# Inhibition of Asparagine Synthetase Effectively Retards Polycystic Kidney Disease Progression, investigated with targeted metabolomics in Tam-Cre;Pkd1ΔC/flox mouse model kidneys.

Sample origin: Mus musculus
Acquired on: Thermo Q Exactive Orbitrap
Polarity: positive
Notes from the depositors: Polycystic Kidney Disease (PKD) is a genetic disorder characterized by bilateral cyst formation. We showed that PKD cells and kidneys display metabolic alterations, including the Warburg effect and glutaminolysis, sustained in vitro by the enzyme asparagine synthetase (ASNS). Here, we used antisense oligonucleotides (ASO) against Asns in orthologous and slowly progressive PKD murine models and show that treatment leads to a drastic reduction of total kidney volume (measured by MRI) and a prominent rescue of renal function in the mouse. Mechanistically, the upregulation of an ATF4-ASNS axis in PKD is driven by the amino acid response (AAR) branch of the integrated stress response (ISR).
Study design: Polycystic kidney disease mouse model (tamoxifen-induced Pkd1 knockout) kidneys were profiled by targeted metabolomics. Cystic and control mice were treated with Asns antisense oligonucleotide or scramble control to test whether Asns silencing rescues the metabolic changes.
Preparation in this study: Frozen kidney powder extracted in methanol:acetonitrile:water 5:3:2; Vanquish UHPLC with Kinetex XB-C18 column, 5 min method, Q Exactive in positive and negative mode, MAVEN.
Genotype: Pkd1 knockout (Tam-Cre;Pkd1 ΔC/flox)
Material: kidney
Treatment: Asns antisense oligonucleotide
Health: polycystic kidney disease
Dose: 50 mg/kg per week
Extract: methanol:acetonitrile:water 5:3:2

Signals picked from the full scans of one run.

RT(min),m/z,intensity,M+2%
3.79,410.725,2.9e5,-
3.79,812.616,2.4e5,-
3.79,492.714,2.4e5,-
3.79,854.570,1.9e5,-
3.79,158.986,1.6e6,-
3.79,68.993,1.6e6,-
3.79,140.962,1.1e6,-
3.79,73.532,1.1e6,-
3.79,151.035,1.1e6,-
3.79,185.983,1.1e6,-
3.79,401.761,9.8e5,-
3.79,379.243,9.4e5,-
3.79,185.997,9.0e5,-
3.79,131.022,8.2e5,-
3.79,184.485,7.4e5,-
3.79,94.547,6.5e5,-
3.79,424.759,6.5e5,-
3.79,818.606,6.5e5,-
3.79,412.741,5.6e5,-
3.79,816.591,5.3e5,-
3.79,133.032,5.1e5,-
3.79,419.748,5.1e5,-
3.79,291.885,5.0e5,-
3.79,132.032,5.0e5,-
3.79,407.748,4.3e5,-
3.79,114.558,4.3e5,-
3.79,176.492,4.2e5,-
3.79,131.034,4.2e5,-
3.79,421.277,3.9e5,-
3.79,134.530,3.9e5,-
3.79,83.038,3.7e5,-
3.79,145.981,3.5e5,-
3.79,93.503,3.4e5,-
3.79,125.972,3.3e5,-
3.79,351.283,3.2e5,-
3.79,418.250,3.2e5,-
3.79,114.526,2.8e5,-
3.79,144.989,2.4e5,-
3.79,185.627,2.4e5,-
3.79,836.616,2.2e5,-
3.79,174.957,2.0e5,-
3.79,122.547,1.6e6,-
3.79,125.986,1.4e6,-
3.79,108.023,1.2e6,-
3.79,153.993,1.2e6,-
3.79,431.756,1.1e6,-
3.79,154.967,1.1e6,-
3.79,701.559,1.0e6,-
3.79,112.967,9.2e5,-
3.79,478.329,8.1e5,-
3.79,766.539,7.5e5,-
3.79,410.762,6.0e5,-
3.79,438.298,5.6e5,-
3.79,129.524,4.6e5,-
3.79,422.750,4.2e5,-
3.79,157.988,3.9e5,-
3.79,370.246,3.9e5,-
3.79,271.917,3.1e5,-
3.79,88.004,2.9e5,-
3.79,480.215,2.8e5,-
3.79,414.763,2.3e5,-
3.79,399.226,2.3e5,-
3.79,744.555,2.3e5,-
3.79,327.918,2.2e5,-
3.79,160.984,2.1e5,-
3.79,210.013,2.0e5,-
3.79,420.265,1.9e5,-
3.80,420.764,1.5e6,-
3.80,138.995,1.2e6,-
3.80,168.999,1.1e6,-
3.80,740.523,1.1e6,25
3.80,102.536,8.6e5,-
3.80,172.977,8.1e5,-
3.80,117.024,7.9e5,-
3.80,99.011,7.4e5,-
3.80,131.023,6.6e5,-
3.80,175.492,5.7e5,-
3.80,436.766,5.5e5,-
3.80,423.262,4.8e5,-
3.80,130.035,4.1e5,-
3.80,84.081,3.8e5,-
3.80,313.929,3.7e5,-
3.80,425.755,3.6e5,-
3.80,746.607,3.3e5,-
3.80,406.250,3.3e5,-
3.80,154.979,3.3e5,-
3.80,417.740,3.2e5,-
3.80,193.999,3.1e5,-
3.80,566.382,3.1e5,-
3.80,203.022,3.1e5,-
3.80,811.669,2.8e5,-
3.80,237.020,2.7e5,-
3.80,137.538,2.4e5,-
3.80,153.959,2.2e5,-
3.80,261.465,2.1e5,-
3.80,820.618,1.4e5,-
3.80,378.243,1.6e6,24
3.80,105.016,1.5e6,-
3.80,407.756,1.4e6,-
3.80,119.514,8.4e5,-
3.80,411.740,7.3e5,-
3.80,140.951,6.8e5,-
3.80,117.026,6.4e5,-
3.80,127.972,6.4e5,-
3.80,165.983,6.3e5,-
3.80,443.249,6.1e5,-
3.80,161.494,6.0e5,-
3.80,398.762,6.0e5,-
3.80,117.027,5.6e5,-
3.80,352.291,5.5e5,-
3.80,389.727,5.4e5,-
3.80,433.297,5.0e5,-
3.80,133.975,4.5e5,-
3.80,150.988,3.5e5,-
3.80,70.013,3.1e5,-
3.80,733.558,3.0e5,-
3.80,394.748,3.0e5,-
3.80,371.265,2.9e5,-
3.80,221.994,2.6e5,-
3.80,420.277,2.3e5,-
3.80,123.049,2.1e5,-
3.80,126.030,1.8e5,-
3.81,137.037,1.4e6,-
3.81,178.991,1.2e6,-
3.81,397.724,1.1e6,-
3.81,409.724,8.7e5,-
3.81,193.504,8.6e5,-
3.81,191.001,6.6e5,-
3.81,342.278,6.5e5,-
3.81,432.258,6.4e5,-
3.81,442.748,6.4e5,-
3.81,166.991,6.0e5,-
3.81,196.993,5.5e5,-
3.81,96.515,4.5e5,-
3.81,702.563,4.2e5,-
3.81,397.263,4.0e5,-
3.81,435.758,3.8e5,-
3.81,422.761,3.7e5,-
3.81,425.252,3.5e5,-
3.81,172.991,2.9e5,-
3.81,108.962,2.6e5,-
3.81,196.997,2.3e5,-
3.81,391.778,2.3e5,-
3.81,496.340,2.3e5,-
3.81,744.590,2.3e5,-
3.81,401.727,2.2e5,-
3.81,181.996,7.6e5,-
3.81,300.633,6.6e5,-
3.81,150.996,5.9e5,-
3.81,125.964,5.3e5,-
3.81,206.020,3.7e5,-
3.81,115.527,3.4e5,-
3.81,177.981,3.0e5,-
3.81,124.978,2.1e5,-
3.81,430.251,2.0e5,-
3.81,404.244,1.9e5,-
3.82,287.633,1.6e6,-
3.82,415.261,1.4e6,-
3.82,131.035,7.7e5,-
3.82,378.745,7.4e5,-
3.82,92.503,5.0e5,-
3.82,464.314,3.0e5,-
3.82,296.146,2.6e5,-
3.82,413.252,2.4e5,-
3.82,429.213,2.0e5,-
3.82,437.268,3.3e5,-
3.82,274.625,3.3e5,-
3.82,408.759,2.5e5,-
3.83,410.733,6.8e5,-
3.83,479.713,3.7e5,-
3.83,405.750,3.6e5,-
3.83,393.740,3.6e5,-
3.83,752.559,2.7e5,-
3.83,294.072,1.8e5,-
3.83,102.533,1.6e5,-
3.83,450.228,1.3e5,-
3.83,98.016,3.2e5,-
3.83,133.033,3.0e5,-
3.83,83.038,2.0e5,-
3.83,121.065,1.9e5,-
3.84,87.510,1.6e5,-
3.84,422.274,1.5e5,-
3.85,129.524,1.9e5,-
3.85,269.211,1.4e5,-
3.85,330.675,3.0e5,-
3.85,201.976,2.6e5,-
3.85,503.713,1.2e5,-
3.85,160.970,1.1e5,-
3.86,524.371,1.4e6,-
3.86,310.664,5.2e5,-
3.86,154.993,2.7e5,-
3.86,131.023,2.6e5,-
3.86,113.029,2.2e5,-
3.86,538.387,1.5e5,-
3.86,187.984,1.1e5,-
3.86,149.988,1.0e6,-
3.86,143.959,4.2e5,-
3.87,167.013,6.7e5,-
3.87,426.218,2.3e5,-
3.87,128.951,1.9e5,-
